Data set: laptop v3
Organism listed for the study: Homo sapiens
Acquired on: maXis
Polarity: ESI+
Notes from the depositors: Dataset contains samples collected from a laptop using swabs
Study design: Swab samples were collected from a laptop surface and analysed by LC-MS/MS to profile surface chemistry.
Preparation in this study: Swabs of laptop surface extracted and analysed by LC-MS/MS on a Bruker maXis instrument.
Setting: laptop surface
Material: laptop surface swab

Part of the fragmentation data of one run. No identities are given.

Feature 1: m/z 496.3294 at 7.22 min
| m/z | rel. int. |
| :--- | :--- |
| 239.1411 | 48 |
| 312.9613 | 48 |
| 313.2721 | 65 |
| 327.1253 | 51 |
| 457.3308 | 50 |
| 466.3081 | 65 |
| 481.3580 | 122 |
| 491.9902 | 48 |
| 493.3509 | 81 |
| 496.3299 | 1000 |

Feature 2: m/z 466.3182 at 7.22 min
| m/z | rel. int. |
| :--- | :--- |
| 131.0836 | 55 |
| 139.0765 | 55 |
| 163.0674 | 50 |
| 199.1469 | 53 |
| 223.1187 | 86 |
| 346.2454 | 55 |
| 395.3076 | 56 |
| 412.3286 | 54 |
| 463.3413 | 99 |
| 466.3205 | 1000 |

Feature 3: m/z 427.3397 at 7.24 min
| m/z | rel. int. |
| :--- | :--- |
| 126.0536 | 85 |
| 126.9751 | 97 |
| 149.1288 | 79 |
| 157.0975 | 85 |
| 167.1475 | 98 |
| 174.1267 | 79 |
| 183.1161 | 79 |
| 189.1601 | 81 |
| 276.6954 | 100 |
| 427.3384 | 1000 |

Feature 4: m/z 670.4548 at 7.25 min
| m/z | rel. int. |
| :--- | :--- |
| 227.1237 | 62 |
| 375.2421 | 54 |
| 401.2327 | 192 |
| 427.3629 | 64 |
| 483.2740 | 56 |
| 667.4285 | 122 |
| 667.4653 | 78 |
| 667.4832 | 124 |
| 668.4360 | 150 |
| 670.4531 | 1000 |

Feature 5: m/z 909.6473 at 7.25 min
| m/z | rel. int. |
| :--- | :--- |
| 123.0777 | 95 |
| 157.1030 | 73 |
| 330.1494 | 80 |
| 387.2755 | 76 |
| 508.3630 | 74 |
| 524.3467 | 112 |
| 545.3459 | 84 |
| 603.3735 | 85 |
| 907.6157 | 98 |
| 909.6427 | 1000 |

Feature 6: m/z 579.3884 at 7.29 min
| m/z | rel. int. |
| :--- | :--- |
| 187.1503 | 95 |
| 230.1715 | 93 |
| 263.8984 | 121 |
| 265.1111 | 95 |
| 291.1935 | 93 |
| 321.1189 | 103 |
| 509.3447 | 109 |
| 547.3538 | 97 |
| 577.3778 | 288 |
| 579.3883 | 1000 |

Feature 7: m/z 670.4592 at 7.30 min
| m/z | rel. int. |
| :--- | :--- |
| 245.0817 | 29 |
| 345.2010 | 32 |
| 373.2034 | 28 |
| 397.2284 | 26 |
| 401.2372 | 29 |
| 472.9405 | 27 |
| 667.4727 | 63 |
| 668.4452 | 36 |
| 668.4814 | 78 |
| 670.4572 | 1000 |

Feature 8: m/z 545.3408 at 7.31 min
| m/z | rel. int. |
| :--- | :--- |
| 211.0920 | 218 |
| 215.0648 | 236 |
| 233.0754 | 651 |
| 234.0797 | 188 |
| 289.1034 | 526 |
| 301.2333 | 170 |
| 313.2726 | 184 |
| 339.2987 | 197 |
| 543.3782 | 297 |
| 545.3447 | 1000 |

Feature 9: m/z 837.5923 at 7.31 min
| m/z | rel. int. |
| :--- | :--- |
| 156.0354 | 76 |
| 184.0720 | 141 |
| 321.1367 | 80 |
| 351.2439 | 87 |
| 405.2134 | 78 |
| 513.3619 | 80 |
| 523.3596 | 147 |
| 834.5685 | 89 |
| 835.5568 | 196 |
| 837.5886 | 1000 |

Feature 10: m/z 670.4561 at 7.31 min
| m/z | rel. int. |
| :--- | :--- |
| 211.0942 | 50 |
| 227.1261 | 56 |
| 397.2175 | 64 |
| 415.2311 | 57 |
| 425.3386 | 50 |
| 651.4401 | 72 |
| 667.4615 | 82 |
| 668.4249 | 66 |
| 668.4737 | 112 |
| 670.4572 | 1000 |

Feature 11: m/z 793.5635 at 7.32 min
| m/z | rel. int. |
| :--- | :--- |
| 184.0695 | 31 |
| 261.1855 | 26 |
| 391.2072 | 24 |
| 450.3544 | 26 |
| 487.2862 | 24 |
| 501.2856 | 27 |
| 515.3641 | 23 |
| 691.4954 | 25 |
| 791.5096 | 58 |
| 793.5665 | 1000 |

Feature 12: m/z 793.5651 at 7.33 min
| m/z | rel. int. |
| :--- | :--- |
| 170.1301 | 27 |
| 173.1468 | 23 |
| 177.1255 | 25 |
| 291.1588 | 36 |
| 419.2255 | 24 |
| 485.2856 | 27 |
| 746.4957 | 27 |
| 789.5471 | 26 |
| 791.5349 | 68 |
| 793.5637 | 1000 |

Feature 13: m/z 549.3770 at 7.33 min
| m/z | rel. int. |
| :--- | :--- |
| 109.0964 | 172 |
| 171.1041 | 117 |
| 209.0784 | 166 |
| 211.0985 | 236 |
| 267.1199 | 170 |
| 339.2820 | 123 |
| 373.2250 | 187 |
| 483.2747 | 127 |
| 547.3552 | 306 |
| 549.3780 | 1000 |

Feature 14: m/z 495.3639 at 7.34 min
| m/z | rel. int. |
| :--- | :--- |
| 143.9397 | 107 |
| 150.9753 | 101 |
| 191.9408 | 101 |
| 313.2590 | 109 |
| 314.2891 | 93 |
| 327.0896 | 91 |
| 381.2704 | 122 |
| 406.1784 | 89 |
| 431.9580 | 116 |
| 495.3643 | 1000 |

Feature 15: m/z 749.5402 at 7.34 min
| m/z | rel. int. |
| :--- | :--- |
| 341.2944 | 16 |
| 356.1388 | 17 |
| 437.3471 | 19 |
| 475.3041 | 17 |
| 576.3849 | 17 |
| 640.4318 | 16 |
| 747.4980 | 40 |
| 747.5048 | 28 |
| 747.5649 | 22 |
| 749.5391 | 1000 |

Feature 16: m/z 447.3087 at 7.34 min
| m/z | rel. int. |
| :--- | :--- |
| 95.0483 | 760 |
| 132.0119 | 867 |
| 145.0999 | 693 |
| 150.0336 | 653 |
| 171.0414 | 667 |
| 171.1301 | 707 |
| 223.0832 | 720 |
| 231.1407 | 813 |
| 343.2478 | 720 |
| 447.3089 | 1000 |

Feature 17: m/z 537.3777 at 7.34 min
| m/z | rel. int. |
| :--- | :--- |
| 185.0777 | 155 |
| 216.8666 | 148 |
| 222.0124 | 137 |
| 225.1088 | 206 |
| 337.2546 | 145 |
| 371.9891 | 137 |
| 395.1892 | 137 |
| 494.0038 | 140 |
| 535.3555 | 336 |
| 537.3762 | 1000 |

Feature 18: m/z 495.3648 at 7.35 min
| m/z | rel. int. |
| :--- | :--- |
| 109.1005 | 65 |
| 239.1266 | 63 |
| 257.2476 | 44 |
| 313.2756 | 57 |
| 453.3422 | 44 |
| 475.3298 | 44 |
| 489.7219 | 50 |
| 492.8242 | 44 |
| 493.3453 | 65 |
| 495.3650 | 1000 |

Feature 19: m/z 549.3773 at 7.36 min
| m/z | rel. int. |
| :--- | :--- |
| 97.0652 | 35 |
| 211.0975 | 90 |
| 267.1170 | 57 |
| 267.1497 | 34 |
| 282.1767 | 37 |
| 339.2911 | 34 |
| 341.3163 | 34 |
| 526.6830 | 34 |
| 547.3611 | 175 |
| 549.3768 | 1000 |

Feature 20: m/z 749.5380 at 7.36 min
| m/z | rel. int. |
| :--- | :--- |
| 376.2001 | 44 |
| 435.2329 | 41 |
| 449.3188 | 32 |
| 616.4510 | 36 |
| 653.4393 | 31 |
| 745.5482 | 44 |
| 746.4950 | 35 |
| 747.4861 | 63 |
| 747.4955 | 62 |
| 749.5366 | 1000 |

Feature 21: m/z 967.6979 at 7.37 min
| m/z | rel. int. |
| :--- | :--- |
| 149.0658 | 37 |
| 428.3411 | 28 |
| 495.3623 | 219 |
| 496.3692 | 67 |
| 497.3754 | 37 |
| 521.3484 | 31 |
| 964.6403 | 31 |
| 965.6031 | 41 |
| 965.6513 | 38 |
| 967.6895 | 1000 |

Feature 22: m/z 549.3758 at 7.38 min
| m/z | rel. int. |
| :--- | :--- |
| 111.9308 | 48 |
| 121.1041 | 77 |
| 267.1296 | 41 |
| 273.2961 | 42 |
| 334.2013 | 46 |
| 512.3256 | 48 |
| 546.3627 | 50 |
| 547.3609 | 103 |
| 547.3729 | 82 |
| 549.3750 | 1000 |

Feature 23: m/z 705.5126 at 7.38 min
| m/z | rel. int. |
| :--- | :--- |
| 158.9649 | 19 |
| 267.1351 | 17 |
| 273.1909 | 20 |
| 377.2241 | 20 |
| 429.2345 | 21 |
| 509.5479 | 17 |
| 571.3441 | 19 |
| 573.3906 | 18 |
| 703.4608 | 38 |
| 705.5125 | 1000 |

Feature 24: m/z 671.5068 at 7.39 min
| m/z | rel. int. |
| :--- | :--- |
| 121.0982 | 107 |
| 233.0722 | 101 |
| 318.1785 | 110 |
| 346.2072 | 117 |
| 401.2331 | 161 |
| 419.2408 | 140 |
| 668.4659 | 101 |
| 669.4245 | 151 |
| 669.4614 | 122 |
| 671.5063 | 1000 |

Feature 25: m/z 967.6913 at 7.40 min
| m/z | rel. int. |
| :--- | :--- |
| 205.1242 | 16 |
| 449.3234 | 36 |
| 450.3311 | 34 |
| 455.3438 | 17 |
| 456.3532 | 22 |
| 537.3588 | 17 |
| 573.3193 | 16 |
| 964.6306 | 21 |
| 965.6319 | 29 |
| 967.6935 | 1000 |

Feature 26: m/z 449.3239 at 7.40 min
| m/z | rel. int. |
| :--- | :--- |
| 104.0308 | 86 |
| 105.0739 | 97 |
| 140.9872 | 101 |
| 302.7916 | 92 |
| 367.3326 | 97 |
| 387.1587 | 120 |
| 396.3284 | 90 |
| 446.2954 | 108 |
| 447.2326 | 97 |
| 449.3280 | 1000 |

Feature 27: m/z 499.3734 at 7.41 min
| m/z | rel. int. |
| :--- | :--- |
| 161.0172 | 80 |
| 169.1331 | 80 |
| 183.1002 | 104 |
| 217.1373 | 140 |
| 293.1742 | 96 |
| 340.2933 | 102 |
| 496.3490 | 101 |
| 496.8512 | 119 |
| 497.3407 | 178 |
| 499.3739 | 1000 |

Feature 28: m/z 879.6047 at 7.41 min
| m/z | rel. int. |
| :--- | :--- |
| 158.9645 | 231 |
| 233.0855 | 186 |
| 577.3495 | 179 |
| 775.5881 | 169 |
| 833.6032 | 265 |
| 875.5784 | 181 |
| 875.6193 | 205 |
| 876.5557 | 189 |
| 877.5980 | 246 |
| 879.6041 | 1000 |

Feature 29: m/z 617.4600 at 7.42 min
| m/z | rel. int. |
| :--- | :--- |
| 225.1163 | 9 |
| 247.0935 | 9 |
| 279.1488 | 10 |
| 317.1679 | 31 |
| 363.2177 | 15 |
| 473.3086 | 9 |
| 614.3989 | 9 |
| 615.4164 | 23 |
| 615.5040 | 9 |
| 617.4607 | 1000 |

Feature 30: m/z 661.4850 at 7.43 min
| m/z | rel. int. |
| :--- | :--- |
| 171.0963 | 62 |
| 209.0727 | 51 |
| 333.1664 | 36 |
| 361.2261 | 44 |
| 409.1985 | 53 |
| 491.3299 | 37 |
| 492.3553 | 37 |
| 658.4687 | 68 |
| 659.4525 | 80 |
| 661.4833 | 1000 |

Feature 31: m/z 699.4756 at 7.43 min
| m/z | rel. int. |
| :--- | :--- |
| 169.0840 | 42 |
| 233.0735 | 36 |
| 362.9167 | 55 |
| 401.2321 | 131 |
| 402.2384 | 44 |
| 403.2416 | 91 |
| 695.4355 | 38 |
| 696.4702 | 60 |
| 697.4653 | 88 |
| 699.4762 | 1000 |

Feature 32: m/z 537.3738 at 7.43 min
| m/z | rel. int. |
| :--- | :--- |
| 99.9645 | 113 |
| 271.1245 | 120 |
| 283.0995 | 131 |
| 305.1421 | 120 |
| 307.1840 | 113 |
| 318.7855 | 110 |
| 399.2752 | 110 |
| 460.5512 | 120 |
| 535.3619 | 262 |
| 537.3758 | 1000 |

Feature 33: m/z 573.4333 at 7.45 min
| m/z | rel. int. |
| :--- | :--- |
| 156.0859 | 8 |
| 218.0862 | 8 |
| 233.1136 | 13 |
| 265.1159 | 12 |
| 318.2458 | 8 |
| 329.6548 | 9 |
| 445.3084 | 8 |
| 528.5508 | 8 |
| 571.3889 | 17 |
| 573.4321 | 1000 |

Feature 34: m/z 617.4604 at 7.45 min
| m/z | rel. int. |
| :--- | :--- |
| 317.1745 | 82 |
| 319.1795 | 25 |
| 349.2004 | 20 |
| 363.2042 | 24 |
| 417.2528 | 21 |
| 427.3537 | 23 |
| 435.3488 | 21 |
| 486.3257 | 21 |
| 615.4237 | 56 |
| 617.4601 | 1000 |

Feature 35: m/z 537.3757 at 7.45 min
| m/z | rel. int. |
| :--- | :--- |
| 97.0417 | 117 |
| 171.9633 | 178 |
| 184.9802 | 122 |
| 282.2734 | 134 |
| 327.2977 | 214 |
| 424.2027 | 124 |
| 469.2238 | 117 |
| 534.3975 | 190 |
| 535.3673 | 312 |
| 537.3777 | 1000 |

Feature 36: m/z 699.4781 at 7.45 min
| m/z | rel. int. |
| :--- | :--- |
| 227.1275 | 34 |
| 400.2289 | 28 |
| 401.2302 | 95 |
| 402.2254 | 53 |
| 430.9143 | 34 |
| 445.2664 | 24 |
| 455.3529 | 27 |
| 681.4447 | 28 |
| 697.4730 | 56 |
| 699.4752 | 1000 |

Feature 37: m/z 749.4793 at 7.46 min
| m/z | rel. int. |
| :--- | :--- |
| 171.0983 | 160 |
| 181.1197 | 117 |
| 283.1658 | 219 |
| 401.2253 | 117 |
| 483.3644 | 124 |
| 505.3487 | 175 |
| 561.3977 | 124 |
| 745.5074 | 188 |
| 747.5047 | 232 |
| 749.4807 | 1000 |

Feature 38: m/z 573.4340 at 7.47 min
| m/z | rel. int. |
| :--- | :--- |
| 142.9368 | 26 |
| 145.1118 | 19 |
| 209.0813 | 18 |
| 249.1125 | 30 |
| 453.3480 | 20 |
| 507.3600 | 21 |
| 517.4332 | 19 |
| 571.3699 | 37 |
| 571.4120 | 30 |
| 573.4329 | 1000 |

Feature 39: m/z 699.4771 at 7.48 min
| m/z | rel. int. |
| :--- | :--- |
| 227.1196 | 37 |
| 362.9268 | 48 |
| 401.2331 | 82 |
| 402.2313 | 32 |
| 403.2519 | 40 |
| 629.4205 | 30 |
| 695.4859 | 34 |
| 696.4669 | 45 |
| 697.4675 | 136 |
| 699.4772 | 1000 |

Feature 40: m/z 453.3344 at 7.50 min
| m/z | rel. int. |
| :--- | :--- |
| 92.0159 | 93 |
| 117.0692 | 90 |
| 123.1134 | 86 |
| 156.0977 | 90 |
| 187.1614 | 96 |
| 189.1593 | 106 |
| 215.8871 | 88 |
| 255.2270 | 86 |
| 451.4231 | 90 |
| 453.3345 | 1000 |

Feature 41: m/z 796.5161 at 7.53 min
| m/z | rel. int. |
| :--- | :--- |
| 313.2855 | 292 |
| 398.3304 | 212 |
| 501.2845 | 246 |
| 663.5276 | 219 |
| 665.4916 | 280 |
| 793.4307 | 495 |
| 793.4905 | 474 |
| 793.5435 | 351 |
| 794.5289 | 317 |
| 796.5067 | 1000 |

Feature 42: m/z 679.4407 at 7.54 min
| m/z | rel. int. |
| :--- | :--- |
| 211.0938 | 87 |
| 227.1287 | 87 |
| 401.2167 | 71 |
| 423.1985 | 254 |
| 491.3360 | 156 |
| 492.3338 | 82 |
| 505.3490 | 163 |
| 506.3612 | 68 |
| 677.4583 | 190 |
| 679.4424 | 1000 |

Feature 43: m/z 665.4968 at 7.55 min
| m/z | rel. int. |
| :--- | :--- |
| 209.0742 | 70 |
| 211.1315 | 59 |
| 353.2294 | 120 |
| 409.2529 | 69 |
| 662.3546 | 133 |
| 662.4514 | 236 |
| 662.9392 | 135 |
| 663.4481 | 191 |
| 663.9589 | 73 |
| 665.4971 | 1000 |

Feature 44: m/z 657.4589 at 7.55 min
| m/z | rel. int. |
| :--- | :--- |
| 157.0832 | 742 |
| 227.1267 | 821 |
| 305.1582 | 1000 |
| 333.1727 | 689 |
| 383.2161 | 576 |
| 401.2190 | 563 |
| 417.2232 | 510 |
| 655.4470 | 715 |
| 655.4798 | 702 |
| 657.4620 | 814 |

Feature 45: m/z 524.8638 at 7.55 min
| m/z | rel. int. |
| :--- | :--- |
| 123.0846 | 23 |
| 159.0779 | 27 |
| 177.1252 | 22 |
| 239.1124 | 21 |
| 253.1408 | 22 |
| 425.1869 | 22 |
| 483.3356 | 42 |
| 487.8275 | 22 |
| 507.4143 | 25 |
| 524.8637 | 1000 |

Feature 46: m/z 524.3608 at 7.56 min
| m/z | rel. int. |
| :--- | :--- |
| 142.9391 | 13 |
| 197.0850 | 9 |
| 253.1416 | 13 |
| 432.8097 | 9 |
| 459.3152 | 9 |
| 483.3477 | 26 |
| 484.3560 | 11 |
| 521.3820 | 17 |
| 522.3869 | 12 |
| 524.3603 | 1000 |

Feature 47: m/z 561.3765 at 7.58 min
| m/z | rel. int. |
| :--- | :--- |
| 135.1131 | 40 |
| 164.1306 | 45 |
| 249.1095 | 231 |
| 249.1431 | 67 |
| 305.1326 | 41 |
| 414.8927 | 42 |
| 493.3368 | 46 |
| 524.8782 | 50 |
| 559.3940 | 85 |
| 561.3760 | 1000 |

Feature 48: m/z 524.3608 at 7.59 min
| m/z | rel. int. |
| :--- | :--- |
| 99.0518 | 9 |
| 142.9391 | 11 |
| 153.0564 | 12 |
| 179.0649 | 9 |
| 485.3648 | 11 |
| 521.3766 | 31 |
| 522.3563 | 15 |
| 522.3707 | 12 |
| 522.4165 | 12 |
| 524.3600 | 1000 |

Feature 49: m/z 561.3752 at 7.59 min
| m/z | rel. int. |
| :--- | :--- |
| 134.0643 | 77 |
| 249.1088 | 139 |
| 250.1162 | 85 |
| 259.1483 | 72 |
| 305.1396 | 97 |
| 313.2763 | 78 |
| 349.2751 | 120 |
| 493.3248 | 82 |
| 524.8585 | 124 |
| 561.3737 | 1000 |

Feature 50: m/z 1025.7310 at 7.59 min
| m/z | rel. int. |
| :--- | :--- |
| 226.9525 | 29 |
| 413.2855 | 20 |
| 489.3469 | 20 |
| 505.3486 | 38 |
| 531.3504 | 21 |
| 561.3746 | 26 |
| 645.4068 | 20 |
| 1023.6763 | 31 |
| 1023.8577 | 18 |
| 1025.7322 | 1000 |

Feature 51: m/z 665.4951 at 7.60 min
| m/z | rel. int. |
| :--- | :--- |
| 261.1046 | 69 |
| 351.2335 | 62 |
| 353.2294 | 78 |
| 354.2350 | 63 |
| 409.2595 | 68 |
| 410.2526 | 69 |
| 554.5726 | 53 |
| 662.4617 | 121 |
| 663.4617 | 184 |
| 665.4925 | 1000 |

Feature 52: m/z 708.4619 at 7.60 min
| m/z | rel. int. |
| :--- | :--- |
| 365.1346 | 97 |
| 453.2528 | 46 |
| 463.3043 | 28 |
| 523.3609 | 33 |
| 605.4100 | 30 |
| 704.4969 | 42 |
| 705.3848 | 100 |
| 705.4721 | 162 |
| 706.4709 | 74 |
| 708.4611 | 1000 |

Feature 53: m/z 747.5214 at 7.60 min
| m/z | rel. int. |
| :--- | :--- |
| 171.1038 | 214 |
| 227.1197 | 183 |
| 267.1196 | 411 |
| 417.2277 | 214 |
| 505.3490 | 248 |
| 506.3415 | 200 |
| 561.3730 | 330 |
| 744.5289 | 183 |
| 745.4994 | 847 |
| 747.5224 | 1000 |

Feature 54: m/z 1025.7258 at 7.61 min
| m/z | rel. int. |
| :--- | :--- |
| 124.0481 | 31 |
| 139.8162 | 30 |
| 307.1715 | 28 |
| 505.3365 | 32 |
| 533.3783 | 30 |
| 535.3232 | 31 |
| 590.4130 | 34 |
| 661.4641 | 31 |
| 1023.7227 | 93 |
| 1025.7358 | 1000 |

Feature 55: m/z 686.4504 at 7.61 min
| m/z | rel. int. |
| :--- | :--- |
| 209.0776 | 54 |
| 433.2106 | 65 |
| 503.3466 | 62 |
| 504.2205 | 38 |
| 681.4085 | 52 |
| 683.4767 | 152 |
| 684.4424 | 189 |
| 684.4590 | 74 |
| 684.4713 | 92 |
| 686.4521 | 1000 |

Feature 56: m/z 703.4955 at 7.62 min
| m/z | rel. int. |
| :--- | :--- |
| 365.1329 | 119 |
| 367.2828 | 72 |
| 401.2312 | 234 |
| 402.2334 | 61 |
| 419.2471 | 59 |
| 465.3511 | 69 |
| 699.9642 | 60 |
| 700.4799 | 66 |
| 701.4857 | 553 |
| 703.4929 | 1000 |

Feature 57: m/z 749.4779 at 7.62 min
| m/z | rel. int. |
| :--- | :--- |
| 125.0934 | 209 |
| 267.1214 | 174 |
| 267.1598 | 202 |
| 493.2433 | 333 |
| 494.3393 | 179 |
| 561.3739 | 174 |
| 686.4606 | 177 |
| 746.4957 | 235 |
| 747.5156 | 716 |
| 749.4789 | 1000 |

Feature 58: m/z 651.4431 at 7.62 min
| m/z | rel. int. |
| :--- | :--- |
| 205.0833 | 159 |
| 337.1594 | 115 |
| 395.2097 | 150 |
| 477.3538 | 166 |
| 586.4185 | 198 |
| 587.3982 | 118 |
| 649.4355 | 250 |
| 649.4835 | 176 |
| 649.9075 | 115 |
| 651.4429 | 1000 |

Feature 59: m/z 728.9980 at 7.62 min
| m/z | rel. int. |
| :--- | :--- |
| 227.1244 | 62 |
| 306.1656 | 68 |
| 387.2433 | 150 |
| 388.2512 | 85 |
| 483.3712 | 61 |
| 589.4037 | 61 |
| 725.4799 | 77 |
| 725.5108 | 59 |
| 727.4455 | 133 |
| 729.0005 | 1000 |

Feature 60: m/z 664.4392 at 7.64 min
| m/z | rel. int. |
| :--- | :--- |
| 309.1918 | 19 |
| 365.1367 | 27 |
| 503.3610 | 21 |
| 527.3092 | 20 |
| 553.3808 | 21 |
| 621.4583 | 19 |
| 660.4723 | 39 |
| 661.4664 | 117 |
| 662.4583 | 71 |
| 664.4382 | 1000 |

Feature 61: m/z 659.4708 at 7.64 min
| m/z | rel. int. |
| :--- | :--- |
| 137.0930 | 39 |
| 148.1183 | 60 |
| 169.1203 | 38 |
| 234.1221 | 40 |
| 375.1947 | 56 |
| 406.2148 | 63 |
| 504.3553 | 41 |
| 655.4291 | 49 |
| 657.4711 | 70 |
| 659.4733 | 1000 |

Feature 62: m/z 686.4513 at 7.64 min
| m/z | rel. int. |
| :--- | :--- |
| 227.1304 | 45 |
| 247.1968 | 45 |
| 249.1044 | 44 |
| 361.2279 | 44 |
| 363.2442 | 44 |
| 409.2610 | 48 |
| 533.3704 | 56 |
| 683.4839 | 201 |
| 684.4594 | 158 |
| 686.4527 | 1000 |

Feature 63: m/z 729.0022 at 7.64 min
| m/z | rel. int. |
| :--- | :--- |
| 155.1079 | 51 |
| 158.9651 | 53 |
| 171.1120 | 60 |
| 401.2284 | 48 |
| 483.3771 | 52 |
| 573.5009 | 49 |
| 664.4419 | 53 |
| 725.4810 | 53 |
| 727.4925 | 99 |
| 728.9982 | 1000 |

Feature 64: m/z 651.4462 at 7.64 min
| m/z | rel. int. |
| :--- | :--- |
| 125.0973 | 410 |
| 131.0850 | 293 |
| 165.0864 | 192 |
| 223.0910 | 260 |
| 337.0979 | 207 |
| 366.1373 | 201 |
| 585.4113 | 228 |
| 648.4825 | 371 |
| 649.4274 | 1000 |
| 651.4490 | 704 |

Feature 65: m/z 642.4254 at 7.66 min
| m/z | rel. int. |
| :--- | :--- |
| 256.1329 | 32 |
| 261.1425 | 29 |
| 317.1738 | 49 |
| 318.1791 | 24 |
| 349.2732 | 22 |
| 472.2612 | 24 |
| 478.3234 | 26 |
| 584.3832 | 35 |
| 639.4601 | 49 |
| 642.4247 | 1000 |

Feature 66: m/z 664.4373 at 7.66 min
| m/z | rel. int. |
| :--- | :--- |
| 211.0991 | 79 |
| 221.1571 | 43 |
| 405.2095 | 52 |
| 406.1948 | 52 |
| 601.4407 | 43 |
| 660.4674 | 52 |
| 661.4431 | 111 |
| 661.4727 | 147 |
| 662.4442 | 139 |
| 664.4385 | 1000 |

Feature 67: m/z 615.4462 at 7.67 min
| m/z | rel. int. |
| :--- | :--- |
| 145.1063 | 71 |
| 259.1650 | 71 |
| 317.1793 | 100 |
| 334.2599 | 61 |
| 347.2271 | 80 |
| 361.1997 | 65 |
| 472.7978 | 61 |
| 549.3903 | 71 |
| 613.3929 | 107 |
| 615.4427 | 1000 |

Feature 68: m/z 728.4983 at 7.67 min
| m/z | rel. int. |
| :--- | :--- |
| 207.1023 | 38 |
| 317.1724 | 31 |
| 401.2327 | 51 |
| 402.2246 | 33 |
| 405.2576 | 34 |
| 415.2839 | 35 |
| 431.2805 | 41 |
| 665.5165 | 37 |
| 725.4825 | 94 |
| 728.4970 | 1000 |

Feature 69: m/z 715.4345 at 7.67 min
| m/z | rel. int. |
| :--- | :--- |
| 171.1056 | 336 |
| 211.0987 | 336 |
| 215.0662 | 404 |
| 233.0743 | 396 |
| 419.2422 | 348 |
| 459.1943 | 352 |
| 527.3347 | 384 |
| 531.3552 | 428 |
| 713.4715 | 488 |
| 715.4323 | 1000 |

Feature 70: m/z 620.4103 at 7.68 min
| m/z | rel. int. |
| :--- | :--- |
| 185.0967 | 24 |
| 345.2010 | 25 |
| 347.2212 | 44 |
| 365.2436 | 26 |
| 463.3456 | 38 |
| 487.3443 | 21 |
| 616.4249 | 21 |
| 617.4474 | 124 |
| 618.4315 | 48 |
| 620.4111 | 1000 |

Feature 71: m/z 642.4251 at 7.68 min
| m/z | rel. int. |
| :--- | :--- |
| 235.1644 | 57 |
| 261.1049 | 52 |
| 313.2770 | 82 |
| 317.1733 | 289 |
| 317.2162 | 55 |
| 477.3207 | 92 |
| 639.4405 | 100 |
| 640.4341 | 97 |
| 640.4804 | 106 |
| 642.4251 | 1000 |

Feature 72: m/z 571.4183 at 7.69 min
| m/z | rel. int. |
| :--- | :--- |
| 135.0772 | 69 |
| 149.0975 | 73 |
| 191.1154 | 54 |
| 209.0728 | 54 |
| 317.1729 | 81 |
| 319.1443 | 68 |
| 507.3593 | 74 |
| 559.1348 | 57 |
| 569.3324 | 74 |
| 571.4179 | 1000 |

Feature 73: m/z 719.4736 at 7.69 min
| m/z | rel. int. |
| :--- | :--- |
| 205.0841 | 137 |
| 227.1301 | 131 |
| 417.2194 | 151 |
| 437.2085 | 362 |
| 456.2898 | 128 |
| 531.3644 | 251 |
| 715.4924 | 138 |
| 716.4789 | 268 |
| 717.4969 | 665 |
| 719.4722 | 1000 |

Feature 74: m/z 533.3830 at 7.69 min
| m/z | rel. int. |
| :--- | :--- |
| 174.1425 | 184 |
| 204.1284 | 203 |
| 237.1560 | 167 |
| 276.7985 | 180 |
| 277.1738 | 203 |
| 431.2766 | 187 |
| 447.3532 | 180 |
| 531.3701 | 593 |
| 531.4188 | 190 |
| 533.3862 | 1000 |

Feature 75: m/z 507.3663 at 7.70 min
| m/z | rel. int. |
| :--- | :--- |
| 164.0746 | 130 |
| 195.0969 | 202 |
| 251.1358 | 145 |
| 296.9383 | 148 |
| 386.0369 | 128 |
| 439.8585 | 128 |
| 491.4058 | 118 |
| 502.4992 | 133 |
| 505.3481 | 323 |
| 507.3661 | 1000 |

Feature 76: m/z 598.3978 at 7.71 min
| m/z | rel. int. |
| :--- | :--- |
| 261.1472 | 23 |
| 321.2623 | 16 |
| 343.1619 | 20 |
| 345.1995 | 25 |
| 427.3544 | 21 |
| 533.3751 | 16 |
| 595.4190 | 20 |
| 596.3978 | 20 |
| 596.5007 | 21 |
| 598.3984 | 1000 |

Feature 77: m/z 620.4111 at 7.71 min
| m/z | rel. int. |
| :--- | :--- |
| 217.1157 | 40 |
| 261.1888 | 43 |
| 335.1870 | 43 |
| 361.1981 | 65 |
| 397.3902 | 72 |
| 524.3817 | 51 |
| 617.4434 | 161 |
| 617.8909 | 42 |
| 618.4148 | 131 |
| 620.4121 | 1000 |

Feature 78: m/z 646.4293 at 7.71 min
| m/z | rel. int. |
| :--- | :--- |
| 189.1321 | 396 |
| 223.0959 | 248 |
| 317.1710 | 492 |
| 318.1805 | 241 |
| 319.1855 | 441 |
| 347.2144 | 267 |
| 586.4099 | 294 |
| 643.4554 | 416 |
| 644.4086 | 253 |
| 646.4273 | 1000 |

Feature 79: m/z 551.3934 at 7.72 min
| m/z | rel. int. |
| :--- | :--- |
| 111.0428 | 107 |
| 195.1331 | 92 |
| 211.0940 | 144 |
| 251.1295 | 95 |
| 268.1110 | 120 |
| 341.3042 | 217 |
| 393.3180 | 97 |
| 394.9207 | 105 |
| 549.3775 | 454 |
| 551.3917 | 1000 |

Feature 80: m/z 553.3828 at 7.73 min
| m/z | rel. int. |
| :--- | :--- |
| 211.0946 | 51 |
| 245.1421 | 13 |
| 267.1202 | 33 |
| 341.3062 | 42 |
| 415.2618 | 12 |
| 550.3810 | 39 |
| 550.6246 | 14 |
| 551.3931 | 407 |
| 553.3834 | 1000 |

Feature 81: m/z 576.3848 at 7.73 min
| m/z | rel. int. |
| :--- | :--- |
| 233.0759 | 23 |
| 265.1385 | 23 |
| 317.1736 | 56 |
| 319.1847 | 46 |
| 321.1653 | 23 |
| 507.3598 | 35 |
| 573.3979 | 100 |
| 574.4172 | 53 |
| 574.4811 | 28 |
| 576.3842 | 1000 |

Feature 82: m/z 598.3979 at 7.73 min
| m/z | rel. int. |
| :--- | :--- |
| 147.1229 | 30 |
| 301.1806 | 34 |
| 321.2331 | 45 |
| 345.2016 | 37 |
| 427.3656 | 32 |
| 516.3354 | 33 |
| 533.3823 | 41 |
| 595.4387 | 58 |
| 596.3896 | 52 |
| 598.3979 | 1000 |

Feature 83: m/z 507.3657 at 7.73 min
| m/z | rel. int. |
| :--- | :--- |
| 107.0830 | 177 |
| 161.0906 | 100 |
| 161.8360 | 104 |
| 251.1454 | 113 |
| 315.1890 | 123 |
| 319.2404 | 108 |
| 434.9972 | 108 |
| 504.3462 | 167 |
| 505.3793 | 160 |
| 507.3653 | 1000 |

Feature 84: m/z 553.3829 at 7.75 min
| m/z | rel. int. |
| :--- | :--- |
| 211.0926 | 9 |
| 446.2497 | 6 |
| 491.3615 | 7 |
| 523.7582 | 6 |
| 530.2996 | 6 |
| 550.3821 | 13 |
| 550.6987 | 7 |
| 551.2791 | 9 |
| 551.3911 | 177 |
| 553.3830 | 1000 |

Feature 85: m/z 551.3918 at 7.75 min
| m/z | rel. int. |
| :--- | :--- |
| 133.1017 | 218 |
| 153.0888 | 251 |
| 267.1148 | 182 |
| 387.2334 | 184 |
| 389.2504 | 182 |
| 447.2958 | 184 |
| 503.3566 | 156 |
| 548.3405 | 172 |
| 549.3712 | 337 |
| 551.3908 | 1000 |

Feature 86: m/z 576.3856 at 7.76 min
| m/z | rel. int. |
| :--- | :--- |
| 129.9865 | 49 |
| 317.1761 | 44 |
| 319.1561 | 46 |
| 319.1942 | 113 |
| 319.2294 | 48 |
| 469.3668 | 47 |
| 573.3899 | 97 |
| 573.3983 | 62 |
| 574.4018 | 73 |
| 576.3846 | 1000 |

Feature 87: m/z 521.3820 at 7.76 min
| m/z | rel. int. |
| :--- | :--- |
| 129.0768 | 216 |
| 172.8433 | 169 |
| 209.1117 | 411 |
| 209.1534 | 154 |
| 249.1044 | 147 |
| 265.1366 | 204 |
| 305.1805 | 138 |
| 450.2912 | 147 |
| 519.3630 | 793 |
| 521.3815 | 1000 |

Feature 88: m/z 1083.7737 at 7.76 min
| m/z | rel. int. |
| :--- | :--- |
| 121.1356 | 17 |
| 177.0939 | 19 |
| 544.3945 | 18 |
| 545.3414 | 28 |
| 573.4010 | 24 |
| 953.5477 | 19 |
| 1079.6880 | 26 |
| 1080.7872 | 18 |
| 1081.7672 | 35 |
| 1083.7755 | 1000 |

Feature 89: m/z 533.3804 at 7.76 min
| m/z | rel. int. |
| :--- | :--- |
| 149.1170 | 121 |
| 192.1091 | 126 |
| 195.0962 | 160 |
| 221.1241 | 135 |
| 235.1394 | 133 |
| 467.3425 | 148 |
| 530.3563 | 165 |
| 530.7988 | 133 |
| 531.3647 | 236 |
| 533.3794 | 1000 |

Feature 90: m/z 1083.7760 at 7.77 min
| m/z | rel. int. |
| :--- | :--- |
| 265.9567 | 38 |
| 317.1688 | 18 |
| 467.5117 | 16 |
| 561.3798 | 20 |
| 575.3895 | 24 |
| 595.3474 | 23 |
| 718.4460 | 22 |
| 946.6496 | 18 |
| 1081.7520 | 41 |
| 1083.7726 | 1000 |

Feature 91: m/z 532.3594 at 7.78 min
| m/z | rel. int. |
| :--- | :--- |
| 195.0988 | 41 |
| 249.1143 | 21 |
| 250.1158 | 16 |
| 277.1426 | 21 |
| 363.2777 | 20 |
| 466.3817 | 16 |
| 529.3691 | 18 |
| 529.4146 | 26 |
| 530.3723 | 19 |
| 532.3588 | 1000 |

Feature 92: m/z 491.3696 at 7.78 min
| m/z | rel. int. |
| :--- | :--- |
| 56.8937 | 81 |
| 82.8923 | 73 |
| 121.1071 | 74 |
| 235.1307 | 1000 |
| 235.1631 | 188 |
| 236.1346 | 259 |
| 237.1391 | 78 |
| 445.4811 | 80 |
| 489.3504 | 85 |
| 491.3682 | 556 |

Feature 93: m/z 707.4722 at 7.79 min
| m/z | rel. int. |
| :--- | :--- |
| 111.0826 | 302 |
| 211.0993 | 253 |
| 249.1043 | 256 |
| 505.3492 | 231 |
| 519.3671 | 265 |
| 704.4501 | 216 |
| 704.5242 | 281 |
| 705.4880 | 512 |
| 705.5505 | 306 |
| 707.4746 | 1000 |

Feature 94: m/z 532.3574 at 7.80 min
| m/z | rel. int. |
| :--- | :--- |
| 109.1079 | 23 |
| 112.1539 | 21 |
| 245.1902 | 21 |
| 249.1102 | 22 |
| 269.8716 | 23 |
| 277.1419 | 39 |
| 279.1567 | 21 |
| 319.9151 | 22 |
| 530.3379 | 29 |
| 532.3586 | 1000 |

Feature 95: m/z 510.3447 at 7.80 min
| m/z | rel. int. |
| :--- | :--- |
| 95.0820 | 17 |
| 169.1019 | 17 |
| 188.1033 | 22 |
| 309.1842 | 19 |
| 467.3469 | 55 |
| 507.3398 | 39 |
| 507.3722 | 26 |
| 508.3407 | 28 |
| 508.3483 | 25 |
| 510.3450 | 1000 |

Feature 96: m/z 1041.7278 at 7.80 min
| m/z | rel. int. |
| :--- | :--- |
| 226.9495 | 198 |
| 235.1286 | 152 |
| 261.1433 | 121 |
| 317.1740 | 266 |
| 430.9168 | 157 |
| 465.3123 | 131 |
| 547.3618 | 121 |
| 581.4028 | 111 |
| 1039.7153 | 158 |
| 1041.7242 | 1000 |

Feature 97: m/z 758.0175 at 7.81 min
| m/z | rel. int. |
| :--- | :--- |
| 184.0721 | 92 |
| 317.1708 | 73 |
| 365.1347 | 720 |
| 366.1369 | 223 |
| 687.4434 | 86 |
| 754.5439 | 113 |
| 755.5101 | 123 |
| 755.5469 | 116 |
| 756.5042 | 89 |
| 758.0189 | 1000 |

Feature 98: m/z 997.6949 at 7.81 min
| m/z | rel. int. |
| :--- | :--- |
| 167.0705 | 60 |
| 233.1205 | 77 |
| 533.3802 | 120 |
| 534.3702 | 53 |
| 535.4011 | 58 |
| 605.4172 | 61 |
| 993.6862 | 60 |
| 994.6944 | 69 |
| 995.6734 | 60 |
| 997.6971 | 1000 |

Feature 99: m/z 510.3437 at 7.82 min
| m/z | rel. int. |
| :--- | :--- |
| 161.8836 | 36 |
| 211.1331 | 43 |
| 379.3185 | 36 |
| 413.2755 | 36 |
| 467.3461 | 211 |
| 468.3489 | 111 |
| 469.2751 | 36 |
| 507.3494 | 48 |
| 508.3371 | 48 |
| 510.3438 | 1000 |

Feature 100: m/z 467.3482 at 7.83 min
| m/z | rel. int. |
| :--- | :--- |
| 129.9975 | 117 |
| 133.0945 | 107 |
| 151.1118 | 117 |
| 197.9733 | 128 |
| 265.9658 | 104 |
| 385.9149 | 101 |
| 400.2763 | 101 |
| 465.2451 | 139 |
| 465.3590 | 141 |
| 467.3471 | 1000 |
